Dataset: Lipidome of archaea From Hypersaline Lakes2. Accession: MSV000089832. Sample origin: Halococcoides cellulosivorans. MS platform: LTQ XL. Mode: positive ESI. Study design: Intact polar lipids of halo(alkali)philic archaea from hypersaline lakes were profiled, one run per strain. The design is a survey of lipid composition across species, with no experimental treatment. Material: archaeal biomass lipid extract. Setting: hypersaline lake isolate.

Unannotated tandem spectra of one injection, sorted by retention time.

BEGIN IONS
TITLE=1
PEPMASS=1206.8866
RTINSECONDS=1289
1190.040 999
1108.063 141
1090.155 124
1091.915 98
1091.152 86
886.014 84
953.875 72
1094.123 69
817.888 68
735.846 68
942.085 62
859.939 59
1106.882 57
997.933 56
1191.282 56
723.933 53
725.687 53
625.816 52
477.530 51
986.077 51
585.737 49
453.433 48
END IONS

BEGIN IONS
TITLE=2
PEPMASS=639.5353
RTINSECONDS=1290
415.299 999
357.299 824
313.316 660
551.544 557
595.583 455
177.164 425
309.276 300
133.140 295
265.161 271
221.193 247
353.233 194
416.380 188
507.503 137
358.313 121
552.564 120
314.362 115
327.198 108
223.258 108
596.609 107
371.309 102
397.363 91
161.160 87
END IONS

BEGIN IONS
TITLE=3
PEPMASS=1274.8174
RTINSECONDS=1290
1158.225 999
1258.288 758
1174.798 544
1159.215 497
1176.023 293
1160.185 96
925.920 87
463.522 80
667.694 77
749.768 75
954.007 74
1272.090 70
613.673 67
886.056 65
817.958 64
1219.734 61
1252.573 60
739.811 57
883.874 54
1047.820 53
829.794 52
1273.026 52
END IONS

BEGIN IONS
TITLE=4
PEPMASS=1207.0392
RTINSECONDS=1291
1190.015 999
1090.138 117
1091.166 113
1107.895 107
1092.221 83
463.535 60
954.038 56
886.005 55
1191.117 54
721.808 51
861.597 48
767.750 46
613.777 46
451.283 45
942.067 44
997.833 43
521.431 43
517.518 43
645.707 40
END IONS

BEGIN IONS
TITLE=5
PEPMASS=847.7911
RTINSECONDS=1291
716.666 999
715.727 885
717.711 664
829.205 298
845.700 295
830.090 246
551.440 235
575.464 151
718.658 147
549.634 113
569.386 107
714.707 96
747.134 93
577.668 66
831.202 55
591.471 54
710.889 52
831.883 50
463.515 46
786.770 46
785.568 43
573.754 43
END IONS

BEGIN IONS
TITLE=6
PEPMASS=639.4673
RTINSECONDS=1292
415.413 999
357.239 686
313.314 548
551.461 420
595.416 389
177.154 357
221.158 306
265.203 280
309.337 249
353.343 161
596.587 138
358.239 119
269.297 111
327.328 106
552.477 98
507.444 93
397.393 89
419.443 78
371.445 73
161.154 64
619.504 60
463.392 52
END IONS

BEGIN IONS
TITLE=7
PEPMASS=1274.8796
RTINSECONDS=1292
1158.124 999
1258.236 722
1159.106 561
1175.077 314
1176.125 305
1174.373 173
531.617 65
1272.839 64
1160.169 61
1022.157 55
886.087 54
681.848 53
1133.887 52
1162.205 51
721.945 50
1108.020 46
873.945 45
940.052 44
407.309 42
954.114 42
965.919 41
693.688 41
END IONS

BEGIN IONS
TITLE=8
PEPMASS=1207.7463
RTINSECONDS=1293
1190.107 999
1191.105 385
1107.933 123
1090.114 122
1092.058 122
1091.048 104
817.861 89
953.871 69
1108.948 65
657.673 63
1106.738 60
859.939 60
397.388 60
653.658 58
885.968 55
613.658 54
521.628 54
997.936 54
791.794 53
627.772 52
749.822 50
453.544 49
END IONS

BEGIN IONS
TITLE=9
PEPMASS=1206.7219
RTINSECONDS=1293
1190.139 999
1090.126 296
1091.085 144
1107.790 114
681.770 112
885.728 108
817.817 85
749.844 80
1092.306 77
449.444 77
1106.800 76
781.796 66
453.473 60
861.888 55
653.509 54
725.730 53
587.771 53
529.628 52
381.401 52
557.668 52
929.857 51
531.616 49
END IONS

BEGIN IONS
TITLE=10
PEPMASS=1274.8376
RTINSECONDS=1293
1158.256 999
1258.200 455
1159.216 415
1176.080 285
1174.469 186
1175.221 144
1160.203 79
750.008 78
681.612 75
817.941 73
735.801 68
1076.140 59
954.141 59
885.744 53
1021.902 48
763.858 48
898.001 48
653.740 47
707.838 45
543.465 43
709.625 41
861.873 41
END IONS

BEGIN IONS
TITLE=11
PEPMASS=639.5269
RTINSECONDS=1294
415.351 999
357.202 596
313.212 449
551.481 371
265.284 360
177.174 350
595.455 343
221.166 282
309.332 254
353.304 150
416.423 141
358.291 125
327.316 114
507.411 96
552.486 93
596.552 92
314.333 90
269.074 84
371.243 82
397.439 79
621.256 67
619.371 65
END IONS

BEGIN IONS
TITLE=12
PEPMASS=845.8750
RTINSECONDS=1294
714.612 999
715.682 685
716.761 402
843.797 151
END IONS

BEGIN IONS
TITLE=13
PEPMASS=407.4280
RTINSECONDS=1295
360.382 999
361.444 238
END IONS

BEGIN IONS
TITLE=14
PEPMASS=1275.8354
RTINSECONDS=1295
1258.149 999
1159.161 282
1160.247 178
1176.127 142
463.479 86
1257.540 78
886.006 72
861.813 71
954.053 64
857.963 61
749.708 59
849.606 58
763.916 57
737.654 55
477.575 52
968.158 52
681.856 52
1022.016 51
997.965 51
423.663 51
1036.182 50
873.909 49
END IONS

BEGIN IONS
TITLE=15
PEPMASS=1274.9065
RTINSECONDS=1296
1158.232 999
1159.314 809
1258.328 655
1175.744 400
1174.735 341
1257.537 100
1160.277 99
789.965 72
1253.559 68
681.859 66
1076.132 57
531.629 56
833.748 54
667.726 53
998.233 52
1207.889 51
503.718 50
657.644 49
517.623 48
874.025 47
915.713 46
1034.055 46
END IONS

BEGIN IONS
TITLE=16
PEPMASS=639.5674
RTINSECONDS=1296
415.319 999
357.323 758
313.364 567
551.529 495
177.110 405
595.550 378
265.192 343
221.217 324
309.291 310
133.071 266
416.409 193
353.375 173
358.352 153
619.361 147
552.567 133
596.628 132
397.292 131
283.276 116
327.353 92
463.518 88
507.571 84
419.469 77
END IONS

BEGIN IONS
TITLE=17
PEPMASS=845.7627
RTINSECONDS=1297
714.616 999
715.582 549
716.676 278
843.793 77
799.768 57
828.522 44
END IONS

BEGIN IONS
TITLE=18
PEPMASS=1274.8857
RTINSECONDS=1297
1158.209 999
1258.187 644
1159.136 558
1174.761 392
1175.896 344
1273.209 79
681.787 79
725.800 73
763.764 72
679.803 72
1160.117 70
898.155 67
423.350 54
954.084 53
1008.079 51
625.606 51
873.903 48
885.464 47
585.696 44
611.678 44
858.246 44
749.993 43
END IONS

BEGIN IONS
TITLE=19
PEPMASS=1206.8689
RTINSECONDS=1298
1190.137 999
1090.120 483
1091.102 306
1107.941 208
1106.824 165
1092.236 102
1204.040 92
833.813 74
655.791 71
954.019 70
449.473 68
818.077 66
929.899 66
941.996 65
1094.147 65
385.334 64
599.701 59
371.405 58
969.984 56
463.499 56
587.346 54
629.660 54
END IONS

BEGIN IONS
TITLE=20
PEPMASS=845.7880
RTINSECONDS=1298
714.674 999
715.611 634
716.675 291
843.758 108
845.796 74
800.802 49
829.454 45
END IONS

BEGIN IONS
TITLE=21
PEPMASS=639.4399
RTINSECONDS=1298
415.383 999
357.272 693
313.288 513
551.383 464
595.549 354
265.281 329
309.204 241
619.352 183
397.281 159
358.378 144
353.262 138
552.397 131
327.291 122
416.304 119
596.619 90
621.499 81
581.298 79
507.470 78
371.399 78
620.504 71
314.372 71
628.660 68
END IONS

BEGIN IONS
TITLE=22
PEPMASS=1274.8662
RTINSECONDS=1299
1158.208 999
1159.208 631
1258.362 493
1175.976 301
1174.773 231
1257.685 86
489.578 85
1160.323 83
889.757 79
898.004 71
461.564 67
639.640 67
1022.097 65
1207.569 62
599.828 60
1273.126 59
1239.181 59
955.908 56
1253.430 53
543.678 51
871.676 47
1063.328 47
END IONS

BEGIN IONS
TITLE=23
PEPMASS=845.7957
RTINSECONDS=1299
714.630 999
715.653 477
716.642 277
799.836 125
843.911 64
800.829 59
577.273 53
END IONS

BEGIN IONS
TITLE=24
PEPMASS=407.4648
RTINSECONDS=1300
360.442 999
END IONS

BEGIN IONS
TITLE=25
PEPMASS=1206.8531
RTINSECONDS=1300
1190.075 999
1090.127 555
1091.044 371
1107.966 194
1091.972 133
1106.885 129
1203.859 107
449.674 78
873.924 76
695.866 75
859.902 74
425.487 74
835.990 69
1187.799 69
735.773 68
817.911 67
655.844 66
629.420 65
589.482 64
613.570 63
681.823 63
803.843 63
END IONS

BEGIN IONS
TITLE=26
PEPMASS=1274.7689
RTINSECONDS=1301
1158.172 999
1159.245 561
1174.760 401
1258.234 352
1176.167 122
1175.424 95
889.658 88
667.630 74
1160.328 70
1272.241 54
898.125 49
475.500 47
953.935 46
805.039 44
871.727 43
END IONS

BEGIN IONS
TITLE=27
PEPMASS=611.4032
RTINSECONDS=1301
415.371 999
329.104 587
285.202 438
523.424 412
177.178 409
567.483 373
133.171 317
309.154 290
265.173 267
221.195 243
353.262 147
416.340 145
397.264 141
371.406 121
286.285 120
568.457 99
330.246 96
524.584 89
479.431 79
327.330 77
241.300 71
505.252 57
END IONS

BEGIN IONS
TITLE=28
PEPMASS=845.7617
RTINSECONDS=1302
714.720 999
715.673 444
799.860 244
716.734 234
843.768 164
800.876 82
826.987 78
828.976 41
END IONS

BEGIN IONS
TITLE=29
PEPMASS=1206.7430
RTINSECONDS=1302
1190.189 999
1090.170 718
1091.158 416
1107.865 277
1106.701 273
1092.222 174
885.861 143
599.710 102
954.081 95
1203.817 94
817.872 93
789.760 87
463.675 83
681.841 78
735.837 76
721.668 72
997.809 70
1108.924 64
761.912 61
451.662 61
1186.927 59
793.842 59
END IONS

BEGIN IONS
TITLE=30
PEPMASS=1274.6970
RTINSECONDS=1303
1158.235 999
1159.169 535
1175.055 282
1258.245 250
1176.139 155
889.761 79
1256.911 79
1174.445 75
890.740 49
1254.610 47
709.886 47
928.076 46
971.801 45
818.042 45
954.009 43
1007.902 43
1256.175 40
679.621 40
END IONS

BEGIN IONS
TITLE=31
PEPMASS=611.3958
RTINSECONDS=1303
415.298 999
329.242 722
285.340 565
177.136 390
523.458 388
133.149 373
567.453 347
309.234 284
265.233 271
221.234 255
416.385 175
353.269 150
330.321 148
568.591 123
397.337 113
524.584 110
479.558 104
593.264 82
327.302 80
371.213 77
255.282 73
223.240 73
END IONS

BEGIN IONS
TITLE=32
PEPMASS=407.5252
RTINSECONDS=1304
360.385 999
361.349 262
END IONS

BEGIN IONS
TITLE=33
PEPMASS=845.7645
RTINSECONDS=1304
714.711 999
715.721 459
799.714 357
716.706 235
843.716 211
800.695 131
745.912 65
829.591 52
827.716 44
END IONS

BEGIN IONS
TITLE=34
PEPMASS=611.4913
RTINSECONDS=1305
415.406 999
329.271 599
285.242 420
567.520 370
523.455 366
177.126 348
133.080 300
265.288 289
309.199 266
221.121 259
353.334 188
416.315 155
568.467 125
524.564 116
327.327 107
371.357 104
397.296 102
286.224 75
330.358 74
161.211 69
391.309 66
479.492 59
END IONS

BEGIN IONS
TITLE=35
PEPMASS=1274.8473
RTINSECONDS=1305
1159.247 999
1158.142 917
1258.156 574
1174.792 417
1176.024 378
889.697 295
1160.313 126
531.669 112
1272.678 107
890.899 99
941.966 83
1255.590 79
1009.393 78
1252.170 71
1237.727 70
681.724 65
765.881 65
870.378 63
966.002 62
1273.310 59
1022.197 58
871.960 57
END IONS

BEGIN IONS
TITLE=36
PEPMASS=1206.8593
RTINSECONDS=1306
1190.063 999
1090.053 637
1091.094 584
1107.877 261
1092.234 167
1106.387 158
1203.864 135
1107.028 121
817.686 120
803.878 110
735.839 109
1188.043 106
721.850 94
299.370 86
1176.477 85
1066.066 84
749.823 81
681.835 81
763.830 79
1186.795 79
928.006 78
725.818 72
END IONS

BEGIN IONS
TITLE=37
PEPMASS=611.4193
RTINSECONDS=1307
415.349 999
329.198 605
285.205 525
177.054 401
523.382 395
133.079 368
567.428 364
265.153 304
221.219 267
309.220 235
416.323 187
353.176 172
397.257 125
524.418 123
327.277 104
330.258 101
568.494 90
371.251 90
391.431 73
435.408 69
505.341 68
593.200 68
END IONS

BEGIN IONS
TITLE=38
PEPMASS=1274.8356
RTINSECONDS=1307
1158.181 999
1159.169 686
1175.038 440
1258.141 384
1176.166 210
889.756 199
1174.275 128
1062.190 76
890.787 74
1063.174 66
1207.261 61
1160.165 58
885.856 55
463.410 52
613.716 50
871.918 47
953.925 46
849.694 45
967.888 44
1022.205 43
697.550 43
1075.678 42
END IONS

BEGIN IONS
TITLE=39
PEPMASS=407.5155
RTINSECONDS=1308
360.362 999
361.364 238
END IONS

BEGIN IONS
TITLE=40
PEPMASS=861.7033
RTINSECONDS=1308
569.276 999
843.863 998
859.612 392
844.818 300
842.698 279
570.405 267
841.714 257
845.608 86
815.456 86
551.446 81
589.604 68
563.473 61
568.622 55
591.670 53
406.267 49
827.311 45
575.573 42
795.365 41
END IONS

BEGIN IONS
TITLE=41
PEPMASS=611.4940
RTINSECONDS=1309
415.347 999
329.290 553
177.173 400
523.475 393
285.302 393
133.103 310
265.274 296
567.513 292
221.120 249
309.261 238
416.344 128
568.639 107
330.295 104
353.330 104
327.265 104
479.548 101
397.322 93
524.584 80
371.296 70
505.230 66
435.417 60
161.180 55
END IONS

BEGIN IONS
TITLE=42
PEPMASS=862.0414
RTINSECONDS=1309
843.802 999
569.394 831
844.768 596
859.776 545
570.399 392
845.823 260
568.782 242
841.754 175
842.908 170
565.645 117
563.712 115
589.492 84
289.154 76
406.388 71
815.733 65
591.679 62
478.492 59
802.747 57
851.171 56
537.273 56
551.543 50
564.513 49
END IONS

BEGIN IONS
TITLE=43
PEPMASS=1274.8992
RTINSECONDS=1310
1158.182 999
1258.161 883
1159.153 719
1174.878 707
889.783 498
1176.035 380
890.652 168
449.377 137
953.933 131
1160.191 117
1010.150 114
781.640 99
559.721 86
1255.965 86
461.476 85
763.993 82
1272.520 82
817.810 80
613.711 78
928.085 75
1221.924 74
505.664 73
END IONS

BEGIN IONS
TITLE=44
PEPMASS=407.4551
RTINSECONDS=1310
391.675 999
390.885 873
149.091 841
387.346 830
388.369 798
389.283 748
347.290 665
337.330 597
243.257 383
345.380 348
220.081 317
177.034 268
380.449 239
133.138 213
END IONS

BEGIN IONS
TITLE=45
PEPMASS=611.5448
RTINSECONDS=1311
415.330 999
329.248 657
285.288 631
177.173 387
523.521 379
567.530 344
309.277 342
265.210 336
221.255 223
524.523 150
416.352 134
327.284 129
479.574 119
353.307 116
397.334 108
371.247 99
255.317 96
568.673 94
330.333 92
505.469 73
161.054 71
593.400 61
END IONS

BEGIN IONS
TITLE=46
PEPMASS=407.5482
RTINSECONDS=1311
360.382 999
361.466 230
END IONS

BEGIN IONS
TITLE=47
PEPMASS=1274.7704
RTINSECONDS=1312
1158.235 999
1159.297 807
1174.877 447
1258.266 424
1175.970 398
889.923 377
1236.589 207
890.745 193
1272.221 125
1137.081 101
1062.124 99
996.122 81
1257.053 75
1253.522 68
1021.928 63
463.507 61
1207.689 60
667.960 59
940.490 58
1256.046 58
761.774 58
1193.078 57
END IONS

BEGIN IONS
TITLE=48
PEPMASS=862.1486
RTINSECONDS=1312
569.332 999
843.791 701
859.618 535
844.750 333
845.879 253
841.830 240
570.337 237
842.869 202
563.631 169
289.169 139
815.708 124
477.337 92
589.464 85
603.650 75
478.529 71
406.494 67
585.507 64
590.536 61
565.030 61
551.493 60
577.677 57
795.760 57
END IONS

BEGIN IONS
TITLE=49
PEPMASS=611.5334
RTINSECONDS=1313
415.329 999
329.278 461
285.294 445
523.460 375
133.111 309
567.485 288
309.330 270
265.266 264
221.247 240
416.339 201
353.251 127
330.377 111
568.629 103
524.574 102
397.354 97
479.489 93
327.266 84
255.296 79
371.316 77
328.656 64
161.190 62
593.599 60
END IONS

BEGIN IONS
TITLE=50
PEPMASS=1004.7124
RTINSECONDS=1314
985.960 999
986.952 557
988.085 350
681.811 83
935.654 80
425.452 79
793.859 71
493.427 65
657.603 64
385.367 54
453.535 52
889.941 50
725.749 48
599.717 48
357.373 47
889.057 46
671.693 44
724.002 44
835.843 43
887.940 43
381.423 43
903.852 41
END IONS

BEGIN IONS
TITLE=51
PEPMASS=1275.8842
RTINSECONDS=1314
1258.200 999
1159.139 365
1176.011 222
1160.220 172
1259.336 165
1207.051 103
475.772 92
954.063 88
1207.771 85
425.492 85
749.805 75
889.612 68
655.732 65
817.937 65
517.540 62
857.846 62
657.758 61
861.868 60
1161.972 58
835.931 52
789.840 52
890.747 51
END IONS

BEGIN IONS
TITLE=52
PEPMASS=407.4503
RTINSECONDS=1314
360.411 999
END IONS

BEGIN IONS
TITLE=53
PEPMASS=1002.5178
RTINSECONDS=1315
985.918 999
663.487 305
664.437 191
935.692 103
1000.955 76
903.737 72
749.780 68
983.968 66
613.675 57
793.835 56
616.979 49
781.837 45
385.286 44
645.821 44
END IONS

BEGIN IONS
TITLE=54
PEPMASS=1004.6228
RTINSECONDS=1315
985.829 999
986.888 605
987.943 190
903.673 72
681.827 66
425.515 66
385.305 60
935.650 60
888.091 57
217.271 54
889.153 52
381.421 50
613.686 49
517.741 46
357.276 44
561.591 44
371.342 43
397.443 41
781.767 41
521.585 40
589.608 40
END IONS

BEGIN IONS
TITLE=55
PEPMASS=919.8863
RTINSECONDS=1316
821.992 999
601.704 378
533.447 268
453.430 258
521.461 249
629.655 249
711.603 248
587.589 248
425.449 246
919.894 245
699.662 244
769.720 234
357.377 231
725.655 229
697.691 224
559.458 205
807.835 204
837.787 190
439.525 188
491.503 186
753.763 181
617.639 181
END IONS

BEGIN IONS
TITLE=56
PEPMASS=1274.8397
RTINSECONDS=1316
1158.167 999
1159.199 742
1258.116 436
889.751 426
1175.113 402
1256.460 219
1176.033 207
890.830 141
1173.858 132
1204.747 100
1255.630 91
653.566 84
803.856 84
1064.202 83
1160.268 81
1139.674 79
735.900 74
871.784 68
791.923 63
1026.103 62
1257.373 61
1206.995 61
END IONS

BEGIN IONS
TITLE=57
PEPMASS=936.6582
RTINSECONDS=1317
919.938 999
919.283 202
917.859 100
837.714 50
453.418 49
521.578 46
657.648 45
451.545 44
615.862 43
561.574 41
385.293 40
END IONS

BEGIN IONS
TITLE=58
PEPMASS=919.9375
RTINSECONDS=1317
822.067 999
725.707 352
683.759 351
589.692 329
615.673 327
657.775 324
814.494 296
837.736 296
813.537 290
799.523 283
587.823 281
739.710 257
699.758 244
601.644 244
917.787 239
411.329 235
821.407 230
521.606 218
671.620 196
547.651 192
825.968 190
571.538 189
END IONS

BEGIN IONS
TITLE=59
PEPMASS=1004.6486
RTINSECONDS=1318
985.963 999
986.895 597
987.993 146
425.509 79
935.538 68
889.787 65
903.836 65
681.891 63
545.560 61
613.734 61
493.360 55
357.197 54
657.673 51
453.540 50
655.764 49
371.406 49
521.445 46
904.950 45
585.762 43
601.473 42
491.723 42
531.761 42
END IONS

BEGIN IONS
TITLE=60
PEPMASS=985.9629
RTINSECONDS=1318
887.914 999
889.800 907
451.356 719
888.719 691
750.027 626
753.787 537
463.551 485
695.417 439
681.886 430
739.752 409
807.645 399
475.520 392
585.787 392
641.666 391
491.090 386
371.374 377
477.583 377
655.783 370
761.942 364
723.464 359
599.769 350
721.697 343
END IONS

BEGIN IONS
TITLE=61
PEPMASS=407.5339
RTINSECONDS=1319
360.444 999
END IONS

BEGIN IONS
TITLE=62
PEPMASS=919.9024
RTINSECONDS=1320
822.053 999
589.619 292
547.602 290
713.727 285
505.594 278
655.844 270
601.584 250
615.547 243
397.428 231
739.898 221
837.656 203
917.775 196
793.727 193
521.533 193
535.602 183
629.664 180
767.660 169
587.704 163
683.816 162
371.408 155
575.683 153
657.776 149
END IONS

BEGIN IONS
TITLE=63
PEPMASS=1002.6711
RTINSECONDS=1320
985.854 999
663.506 205
664.524 149
935.595 79
681.863 54
749.886 54
385.363 51
889.716 47
589.549 47
903.779 45
657.475 41
END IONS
